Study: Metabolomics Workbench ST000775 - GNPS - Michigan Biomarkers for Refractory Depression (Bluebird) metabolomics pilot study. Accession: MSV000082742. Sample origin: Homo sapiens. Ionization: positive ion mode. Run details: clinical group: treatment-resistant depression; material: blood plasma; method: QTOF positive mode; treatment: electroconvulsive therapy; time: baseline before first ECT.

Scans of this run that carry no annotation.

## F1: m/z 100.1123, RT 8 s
53.0397: 4 | 55.0545: 100 | 83.0831: 79 | 100.1084: 62

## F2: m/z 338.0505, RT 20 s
71.0353: 24 | 73.0320: 4 | 88.0607: 21 | 90.0573: 7 | 105.0849: 3 | 177.0358: 94 | 179.0330: 100 | 232.0394: 7 | 285.0324: 10

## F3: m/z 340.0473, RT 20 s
71.0385: 16 | 73.0349: 8 | 88.0651: 11 | 90.0614: 6 | 177.0442: 38 | 179.0401: 100 | 181.0377: 37 | 232.0447: 6 | 234.0381: 4 | 285.0469: 5 | 287.0457: 9

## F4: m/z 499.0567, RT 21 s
88.0639: 7 | 90.0620: 5 | 177.0430: 71 | 179.0407: 100 | 181.0362: 17 | 181.0482: 7 | 194.0687: 10 | 196.0697: 6 | 230.0466: 11 | 232.0450: 7 | 283.0465: 17 | 285.0466: 54 | 287.0422: 22 | 336.0534: 5 | 338.0494: 73 | 339.0595: 5 | 340.0486: 56 | 391.0569: 16 | 393.0449: 15 | 393.0611: 8 | 446.0645: 8

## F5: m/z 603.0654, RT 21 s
177.0444: 51 | 179.0401: 33 | 230.0408: 10 | 232.0545: 10 | 283.0497: 57 | 284.0486: 9 | 285.0390: 14 | 285.0568: 12 | 336.0497: 73 | 336.0669: 33 | 337.0501: 15 | 338.0499: 100 | 389.0518: 22 | 389.0641: 12 | 390.0453: 26 | 391.0472: 52 | 391.0691: 32 | 393.0572: 13 | 442.0581: 24 | 443.0641: 37 | 443.0888: 10 | 444.0402: 15 | 444.0601: 80 | 469.5619: 9 | 495.0533: 9 | 497.0506: 51 | 523.5663: 9 | 550.0699: 18

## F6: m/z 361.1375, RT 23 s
86.0622: 7 | 98.9190: 8 | 112.8955: 20 | 114.8935: 100 | 136.9406: 10 | 138.9388: 4 | 145.0251: 7 | 160.0363: 16 | 162.0557: 4 | 188.0311: 43 | 198.0514: 6 | 216.0626: 10 | 218.9391: 3 | 230.0791: 74 | 258.0737: 53 | 262.7596: 6 | 262.9249: 14 | 278.8978: 76 | 278.9527: 4 | 361.1389: 34

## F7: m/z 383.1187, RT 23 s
112.8953: 11 | 120.9662: 12 | 136.9402: 100 | 202.9691: 32 | 218.9434: 63 | 284.8047: 9 | 284.9724: 46 | 300.9470: 74 | 383.1204: 12

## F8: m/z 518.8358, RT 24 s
112.8978: 44 | 114.8945: 47 | 136.9411: 15 | 138.9378: 14 | 218.9438: 18 | 234.9143: 12 | 246.7717: 13 | 268.8344: 14 | 270.8252: 38 | 278.8944: 12 | 292.8627: 15 | 294.8727: 36 | 320.9232: 20 | 322.7129: 20 | 338.6852: 14 | 338.8712: 12 | 338.9886: 22 | 360.7364: 14 | 362.9149: 12 | 420.6809: 15 | 420.7029: 23 | 420.8641: 23 | 421.0782: 100 | 436.8160: 16 | 436.8461: 19 | 437.0486: 84 | 444.7355: 15 | 518.8364: 39

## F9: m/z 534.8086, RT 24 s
112.8964: 27 | 114.8944: 54 | 116.8889: 14 | 136.9396: 20 | 138.9395: 10 | 218.9392: 10 | 234.9194: 9 | 256.9810: 7 | 262.7535: 12 | 270.8268: 14 | 272.8277: 39 | 278.8920: 14 | 278.9129: 8 | 286.8109: 9 | 288.8106: 8 | 292.8802: 13 | 294.8731: 47 | 296.8712: 24 | 336.6780: 7 | 338.6861: 7 | 339.0038: 8 | 354.9617: 10 | 370.8554: 7 | 436.6620: 19 | 436.8400: 21 | 437.0480: 100 | 452.8045: 32 | 534.8138: 47

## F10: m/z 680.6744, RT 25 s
136.9401: 55 | 218.9400: 49 | 220.9428: 44 | 234.9165: 91 | 268.8346: 44 | 270.8301: 30 | 292.8756: 100 | 294.8781: 30 | 300.9438: 47 | 302.9456: 30 | 310.8486: 54 | 316.9214: 89 | 318.9228: 81 | 332.8970: 49 | 342.9490: 29 | 400.9160: 35 | 482.9248: 50 | 484.9234: 40 | 500.6915: 44 | 500.8969: 66 | 524.7413: 43 | 551.3325: 33 | 580.8939: 52 | 582.7306: 75 | 582.9391: 48 | 594.8770: 42 | 663.4558: 51 | 680.6765: 33

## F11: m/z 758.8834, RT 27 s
136.9398: 18 | 218.9433: 21 | 234.9140: 5 | 292.8740: 7 | 300.9474: 43 | 308.8475: 5 | 316.9194: 47 | 332.8932: 8 | 398.9193: 23 | 414.8985: 10 | 464.7880: 4 | 464.9433: 4 | 480.7557: 6 | 480.9282: 41 | 496.9023: 25 | 496.9493: 8 | 512.8519: 5 | 562.7521: 4 | 562.7784: 6 | 562.8729: 4 | 562.9244: 21 | 578.9045: 48 | 578.9333: 5 | 594.8835: 16 | 660.7321: 3 | 660.8980: 14 | 660.9327: 8 | 758.8766: 100

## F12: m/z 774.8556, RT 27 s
136.9389: 24 | 176.8742: 3 | 218.9439: 22 | 234.9168: 39 | 284.8022: 4 | 300.9437: 28 | 300.9598: 4 | 316.9189: 98 | 332.8917: 22 | 382.9550: 4 | 398.9182: 22 | 398.9529: 3 | 414.9025: 29 | 480.9293: 29 | 496.9030: 73 | 512.8779: 22 | 578.9018: 38 | 594.7754: 13 | 594.8726: 45 | 594.9054: 15 | 610.8646: 13 | 676.8174: 10 | 676.8631: 23 | 676.8954: 18 | 676.9467: 3 | 714.7947: 3 | 714.8475: 3 | 774.8517: 100

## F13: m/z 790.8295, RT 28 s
136.9382: 25 | 218.9444: 19 | 234.9185: 34 | 300.9492: 7 | 316.9194: 87 | 332.8934: 48 | 398.9203: 15 | 414.8809: 14 | 414.9015: 49 | 496.9018: 55 | 512.8719: 33 | 512.8949: 14 | 518.8461: 8 | 528.9343: 8 | 544.8695: 8 | 594.7976: 21 | 594.8696: 100 | 610.8229: 8 | 610.8508: 78 | 630.7839: 8 | 632.8912: 8 | 692.7485: 9 | 692.7968: 26 | 692.8705: 54 | 692.9261: 16 | 730.8694: 9 | 760.6819: 7 | 790.8323: 87

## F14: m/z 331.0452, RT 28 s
56.9674: 4 | 121.0084: 3 | 124.0070: 3 | 126.0225: 2 | 128.0045: 3 | 137.0428: 1 | 140.0004: 1 | 163.0546: 3 | 165.0358: 3 | 166.9505: 3 | 179.0479: 3 | 181.0648: 7 | 183.0430: 4 | 195.0467: 3 | 199.0770: 2 | 207.0459: 16 | 225.0545: 15 | 227.0306: 2 | 232.9910: 3 | 233.0686: 2 | 243.0656: 4 | 251.0344: 10 | 269.0464: 22 | 270.9479: 32 | 271.0237: 2 | 278.2244: 2 | 287.0554: 38 | 331.0439: 100

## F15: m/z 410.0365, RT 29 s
115.0765: 2 | 123.0851: 2 | 133.1047: 2 | 149.0272: 13 | 149.1233: 3 | 149.1673: 2 | 167.0345: 3 | 222.9561: 15 | 230.0266: 3 | 230.1240: 2 | 252.1452: 3 | 305.9561: 5 | 312.1663: 5 | 332.1980: 1 | 333.0538: 16 | 339.2678: 4 | 350.0314: 5 | 357.2742: 34 | 375.2665: 1 | 393.2277: 10 | 393.2534: 4 | 410.0359: 100

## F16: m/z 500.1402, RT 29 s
59.0516: 4 | 117.0927: 3 | 160.8993: 2 | 175.1285: 9 | 176.8728: 5 | 219.9454: 4 | 220.9366: 2 | 231.1807: 2 | 231.2097: 2 | 233.1742: 4 | 234.9166: 2 | 319.9227: 3 | 349.2603: 8 | 425.1346: 7 | 425.1592: 2 | 461.8752: 2 | 465.3196: 3 | 465.3531: 3 | 483.3485: 37 | 483.3747: 8 | 500.1378: 100

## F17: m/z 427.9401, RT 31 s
236.0346: 4 | 251.1023: 7 | 278.0084: 10 | 368.0002: 100 | 369.0093: 12 | 386.1429: 3 | 389.9753: 5 | 391.9858: 7 | 410.0929: 4 | 427.9413: 35

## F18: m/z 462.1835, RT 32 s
141.1209: 8 | 160.0361: 11 | 162.0585: 4 | 187.1060: 5 | 188.0308: 35 | 198.0541: 4 | 216.0590: 4 | 216.0653: 5 | 230.0788: 100 | 257.2617: 3 | 258.0733: 83 | 340.9958: 4 | 341.0172: 8 | 345.1140: 23 | 363.9398: 5 | 379.9220: 5 | 383.9509: 5 | 386.1207: 4 | 398.1222: 13 | 401.9809: 5 | 423.9392: 5 | 444.1688: 4 | 445.1111: 9 | 462.1853: 69

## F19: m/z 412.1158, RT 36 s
87.0487: 10 | 115.0743: 3 | 161.1380: 8 | 203.1327: 4 | 232.9798: 11 | 276.1701: 7 | 293.0080: 18 | 335.0317: 5 | 353.0213: 25 | 353.0443: 8 | 358.2710: 25 | 359.2741: 100 | 376.2946: 9 | 377.2411: 12 | 377.2726: 9 | 378.2615: 6 | 395.2610: 24

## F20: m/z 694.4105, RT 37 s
71.0505: 1 | 185.0678: 1 | 258.1114: 4 | 259.1149: 2 | 260.1410: 3 | 293.1785: 2 | 319.1636: 31 | 376.2592: 29 | 398.2236: 1 | 398.2574: 2 | 579.3359: 1 | 579.5287: 19 | 579.5703: 1 | 694.4158: 100

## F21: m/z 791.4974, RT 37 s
414.2152: 34 | 415.2182: 58 | 416.2157: 100

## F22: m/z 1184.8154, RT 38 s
376.2621: 3 | 434.3125: 100 | 809.5615: 29 | 1184.8148: 13

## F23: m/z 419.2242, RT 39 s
59.0627: 100 | 200.0649: 4 | 228.0938: 12 | 260.1253: 15 | 300.1153: 4 | 359.1670: 5 | 402.1940: 6 | 419.2272: 92

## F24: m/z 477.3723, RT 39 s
100.1131: 6 | 101.1164: 3 | 293.1994: 2 | 294.1847: 2 | 331.0320: 4 | 372.9295: 2 | 376.2628: 10 | 377.2628: 30 | 377.2887: 2 | 378.2675: 49 | 417.2218: 3 | 477.3676: 100

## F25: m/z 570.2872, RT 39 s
116.9671: 11 | 195.0358: 100 | 570.2843: 95

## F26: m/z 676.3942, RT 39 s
270.1054: 4 | 301.1478: 79 | 398.2424: 12 | 414.2115: 3 | 659.4776: 6 | 676.3973: 100

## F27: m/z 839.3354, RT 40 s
376.2557: 14 | 377.2865: 5 | 425.1291: 18 | 425.1482: 6 | 453.1674: 100 | 463.3262: 39 | 463.3549: 3 | 464.3277: 32 | 839.3239: 7

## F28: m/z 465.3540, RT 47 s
59.0631: 6 | 165.0310: 5 | 195.0351: 5 | 286.1005: 3 | 354.1908: 10 | 361.2409: 3 | 377.2630: 5 | 378.2639: 7 | 383.1522: 4 | 392.1097: 7 | 392.1465: 5 | 404.9830: 5 | 405.2453: 3 | 421.0086: 4 | 429.3293: 8 | 447.3422: 7 | 448.2070: 100

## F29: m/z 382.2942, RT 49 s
121.0726: 7 | 143.0838: 8 | 147.0871: 9 | 161.0984: 8 | 203.1393: 11 | 203.1632: 10 | 217.1276: 7 | 235.2008: 12 | 245.1511: 6 | 253.2132: 13 | 259.2439: 7 | 261.9646: 7 | 285.9883: 9 | 301.2434: 12 | 301.2569: 31 | 302.0258: 14 | 304.0259: 7 | 305.2498: 15 | 319.2653: 27 | 322.9959: 12 | 329.2470: 56 | 346.0185: 95 | 347.1868: 10 | 347.2606: 57 | 347.2969: 9 | 365.2644: 12 | 365.3036: 6 | 382.2994: 100

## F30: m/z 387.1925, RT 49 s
83.0507: 7 | 105.0691: 3 | 175.0149: 36 | 227.0479: 5 | 228.0528: 4 | 231.0793: 6 | 257.0576: 6 | 258.0631: 9 | 275.0695: 9 | 313.1149: 12 | 314.1236: 38 | 327.0846: 7 | 331.1321: 96 | 370.1872: 52 | 387.1946: 100
